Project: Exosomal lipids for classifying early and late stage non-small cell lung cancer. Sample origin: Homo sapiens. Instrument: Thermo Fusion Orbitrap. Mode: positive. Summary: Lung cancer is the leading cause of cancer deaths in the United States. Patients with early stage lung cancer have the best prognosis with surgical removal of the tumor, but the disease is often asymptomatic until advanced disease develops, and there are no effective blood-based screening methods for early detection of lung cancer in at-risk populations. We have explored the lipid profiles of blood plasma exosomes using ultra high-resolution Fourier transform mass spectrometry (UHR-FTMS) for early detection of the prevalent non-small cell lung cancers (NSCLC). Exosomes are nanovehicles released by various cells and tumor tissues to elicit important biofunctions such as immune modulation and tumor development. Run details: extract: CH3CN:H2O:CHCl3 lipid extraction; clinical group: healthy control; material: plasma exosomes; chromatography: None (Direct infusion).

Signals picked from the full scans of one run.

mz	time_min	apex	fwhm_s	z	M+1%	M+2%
788.518	4.77	5.2e4	86	-	-	-
568.876	4.77	4.9e4	102	-	-	-
851.731	4.77	4.4e4	54	-	-	-
257.247	4.77	4.3e4	48	-	-	-
427.226	4.77	4.1e4	162	-	-	-
685.415	4.86	5.7e5	232	1	41	-
696.607	4.86	4.1e5	237	1	51	-
378.900	4.86	2.2e5	194	-	-	-
585.428	4.86	1.7e5	237	-	-	-
806.569	4.86	1.5e5	135	-	-	-
310.913	4.86	1.1e5	221	-	-	-
893.700	4.86	9.5e4	210	-	-	-
663.548	4.86	8.1e4	221	-	-	-
425.286	4.86	7.1e4	237	-	-	-
520.832	4.86	6.4e4	151	-	-	-
919.715	4.86	6.2e4	178	-	-	-
703.416	4.86	6.2e4	167	-	-	-
429.089	4.86	6.1e4	189	-	-	-
752.156	4.86	5.8e4	65	-	-	-
767.007	4.86	5.7e4	38	-	-	-
744.492	4.86	5.7e4	97	-	-	-
415.211	4.86	5.4e4	167	-	-	-
854.584	4.86	5.3e4	194	-	-	-
1216.750	4.86	5.2e4	38	-	-	-
898.734	4.86	5.2e4	162	-	-	-
904.833	4.86	4.6e4	59	-	-	-
848.539	4.86	4.6e4	108	-	-	-
600.091	4.86	4.3e4	184	-	-	-
300.895	4.86	4.0e4	65	-	-	-
588.819	4.95	6.2e4	188	-	-	-
1212.836	4.95	5.2e4	48	-	-	-
684.844	4.95	5.2e4	59	-	-	-
560.872	4.95	5.1e4	108	-	-	-
299.314	4.95	5.0e4	70	-	-	-
369.199	4.95	4.8e4	162	-	-	-
811.033	4.95	4.5e4	97	-	-	-
441.413	4.95	4.0e4	75	-	-	-
521.343	4.95	3.8e4	38	-	-	-
242.925	5.04	3.1e5	210	-	-	-
614.418	5.04	9.8e4	242	1	41	-
